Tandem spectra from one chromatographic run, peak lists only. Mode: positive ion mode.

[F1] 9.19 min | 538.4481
m/z:
80.0498 121.0662 283.0461
Relative:
9999 505 772

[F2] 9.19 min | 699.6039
m/z:
313.2890 353.2869 365.2845 367.2993 382.2985 382.3227 384.3269 399.3359 401.3564 663.5485 663.5857 665.6138 681.5764 681.6047 682.4763 682.5132 699.6073
Relative:
679 618 419 473 746 429 1767 2456 2252 635 9999 566 716 2147 430 430 4108

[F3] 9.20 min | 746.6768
m/z:
384.3241 401.3513 665.5999 683.6008 701.6172 746.6686
Relative:
3276 2627 9999 2350 4663 450

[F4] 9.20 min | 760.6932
m/z:
384.3270 401.3527 665.5979 683.6058 701.6205 760.6884
Relative:
3679 3396 9999 2116 4936 1056

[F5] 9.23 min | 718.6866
m/z:
355.2997 367.3007 381.3839 384.3248 401.3515 665.5944 666.6006 683.6057 701.6149
Relative:
812 404 550 4189 4877 9999 1734 3115 4006

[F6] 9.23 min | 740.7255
m/z:
355.2989 364.3589 381.3843 384.3268 401.3534 645.6280 663.6393 665.5939 681.6523
Relative:
813 515 2621 3431 1058 9999 3449 823 7534

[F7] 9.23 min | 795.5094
m/z:
293.2101 335.2098 381.3823 381.4073 645.6081 645.6355 663.6325 682.6641 740.5814 740.6049 757.5215 759.5530 759.5900 777.5168 795.5106
Relative:
639 456 6440 1214 948 5849 2243 975 5078 846 856 2741 1371 1388 9999

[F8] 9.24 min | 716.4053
m/z:
119.0865 203.0991 233.1019 285.1717 311.2916 384.3382 405.2003 411.1987 413.2152 417.2288 431.2135 540.5309 563.2938 565.3015 663.5762 681.5714 681.6036 698.5590 699.3724 699.5745 699.6111 699.6349
Relative:
5703 1158 662 910 956 637 1091 879 1653 886 1350 1008 2186 2312 2093 4506 2263 2005 9999 1147 860 1147

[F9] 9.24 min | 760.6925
m/z:
355.3010 384.3254 401.3531 665.5947 683.6018 701.6181 760.6883
Relative:
1011 6074 3820 9999 1533 4189 1053

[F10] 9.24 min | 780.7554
m/z:
364.3581 381.3839 384.3214 384.3426 401.3469 401.3634 645.5157 645.5891 645.6269 663.6056 663.6362 663.6835 665.5605 665.5848 665.6152 681.6017 681.6467 681.7023 709.6103 723.5878 745.5934 763.5463
Relative:
1030 2949 1955 476 594 1621 411 822 9999 625 2778 695 417 974 1183 422 8896 633 431 1016 884 1043

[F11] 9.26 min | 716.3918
m/z:
119.0849 285.1691 285.1756 303.1819 384.3152 399.3293 401.3726 411.3563 417.2255 431.2229 563.2787 565.2919 663.5498 663.5728 663.5988 681.5449 681.5974 699.3630 699.3907 699.5722 699.6089 699.6301
Relative:
9999 1161 929 958 2966 825 826 4174 843 5258 2610 3584 1948 1948 1417 718 5722 7240 4899 2727 2895 1091

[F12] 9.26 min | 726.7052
m/z:
100.1127 364.3590 381.3823 645.6270 663.6303 663.6675 681.6492
Relative:
438 504 3039 9999 2771 599 8588

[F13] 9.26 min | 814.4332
m/z:
223.1400 321.2065 381.3683 381.3915 407.1378 438.1827 439.1769 497.2232 519.2122 545.3480 551.2573 645.6004 645.6338 715.3309 715.3511 715.3763 733.3232 740.5893 747.3532 747.3888 765.3728 814.4426
Relative:
729 749 812 1132 1308 876 2428 829 1694 597 4187 590 2414 1732 1546 622 503 506 1015 2396 9999 5947

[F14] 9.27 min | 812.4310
m/z:
169.0051 321.2075 405.1482 437.1703 517.2363 535.2444 549.2565 713.3470 731.3604 745.3350 745.3698 763.3796 812.4310
Relative:
347 435 1634 2683 616 549 2162 2142 625 825 3798 8676 9999

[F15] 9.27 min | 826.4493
m/z:
185.1188 237.1453 405.1476 437.1754 495.2192 503.2173 517.2437 535.2336 541.3676 547.2472 549.2577 559.3542 579.2719 727.3353 727.3819 741.3774 745.3615 759.3838 773.5753 777.3954 791.5687 826.4529
Relative:
737 851 2053 2556 1183 644 629 959 544 646 1246 603 563 716 860 608 726 4365 680 9999 927 8573

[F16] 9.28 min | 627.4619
m/z:
121.0990 135.1162 175.1486 220.1345 221.0894 248.1776 280.2713 284.2969 285.2966 309.3003 343.2976 355.0710 395.3507 421.3537 429.3704 556.5180 592.4427 592.4926 609.4711 609.5059 609.5234 627.4636
Relative:
677 358 1119 2168 686 1817 1030 3112 2856 1352 855 1304 612 1894 319 363 1123 749 2278 759 1139 9999

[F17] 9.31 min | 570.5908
m/z:
284.2936 285.2980 286.3006 287.3030
Relative:
2678 7480 9999 3447

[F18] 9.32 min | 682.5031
m/z:
100.1127 365.3575 381.3831 382.3882 646.6303 664.6429
Relative:
450 690 1015 2221 9999 2551

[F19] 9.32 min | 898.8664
m/z:
306.2754 332.2926 381.3794 382.3873 646.6252
Relative:
2829 9999 1288 1139 1583

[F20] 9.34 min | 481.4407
m/z:
67.0554 81.0734 97.1038 109.1006 111.0805 112.0750 155.1057 172.0960 172.1359
Relative:
667 458 502 3230 751 431 8363 404 9999

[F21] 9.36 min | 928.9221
m/z:
275.2744 293.2853 310.3098 619.6119
Relative:
641 1146 9999 3654

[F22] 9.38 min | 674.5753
m/z:
57.0724 71.0874 95.0875 113.1307 149.0220 167.0325 175.1543 261.1504 279.1610 284.2982 301.1913 355.3042 358.3244 365.2979 384.3334 391.2809 391.3545 639.5674 639.6118 656.4677 657.6082
Relative:
420 2954 541 1963 9999 1915 735 599 1233 1561 1286 1396 701 2832 3812 9316 1099 7257 937 3557 3799

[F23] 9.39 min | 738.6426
m/z:
69.0741 125.1291 211.1387 269.1902 275.2806 293.2678 310.3136 377.3242 395.3319 411.3246 429.3350 429.3784 703.5118 720.5396
Relative:
832 480 415 469 474 857 3388 7333 9999 1160 1033 1031 569 1151

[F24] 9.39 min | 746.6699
m/z:
187.1472 332.2937 355.3053 384.3266 401.3524 419.3715 419.4029 437.3568 665.5648 665.5961 683.6102 701.6085 701.6356 728.5331 746.6617
Relative:
593 632 612 5790 4565 443 576 453 2549 9999 2488 3398 2595 467 887

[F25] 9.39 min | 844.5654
m/z:
97.0666 107.0461 133.0698 163.0743 177.0887 239.1077 253.1260 269.1090 284.2856 310.3245 325.1432 384.3076 384.3380 401.3454 517.4286 535.2645 535.3403 535.4138 665.6113 682.5853 791.5330
Relative:
860 903 2013 9999 581 2699 2778 4295 3313 5381 2361 5988 1711 874 993 6056 4040 5048 3377 3419 3684

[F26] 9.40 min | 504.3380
m/z:
116.9681 119.0870 174.1314 195.0345 195.1221 263.0518 355.2963 375.1629 469.3546 469.3782
Relative:
3410 503 456 9999 724 561 434 669 499 998

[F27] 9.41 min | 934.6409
m/z:
415.1744 471.2372 527.2982 563.2246 581.2320 581.2721 583.3662 619.2862 637.2971 639.4203 675.3399 675.3669 693.3541 693.3891 731.3970 749.4280 787.4623 805.4906 861.5164 861.5474 899.5958 934.6398
Relative:
1577 1557 2900 1183 1931 402 648 1022 2939 368 750 659 2026 718 2719 4638 529 1147 341 341 435 9999

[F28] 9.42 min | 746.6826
m/z:
381.3877 382.3907 384.3273 401.3521 437.3458 646.6284 665.5980 667.5268 683.6046 701.6238
Relative:
1787 1749 3686 3278 550 1682 9999 932 1935 3642

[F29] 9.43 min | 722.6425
m/z:
310.3160 393.3575 395.3271 413.2650 413.3424 668.6124 669.6082 687.5110
Relative:
731 705 900 5234 9999 408 1987 1139

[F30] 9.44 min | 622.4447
m/z:
83.0869 97.1021 135.1163 269.3054 275.2733 276.2784 277.2831 293.2853 294.2854 295.2913 296.2934 310.3075 311.3137 312.3204 313.3246
Relative:
491 674 417 401 894 760 803 1033 979 1009 1081 3838 5014 9999 5522

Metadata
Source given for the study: unidentified soil organisms
MS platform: TripleTOF 5600
Material: soil
Method: positive mode, TripleTOF 5600
Study: Nitrogen deposition soil samples
Tags: untargeted soil metabolomics
Repository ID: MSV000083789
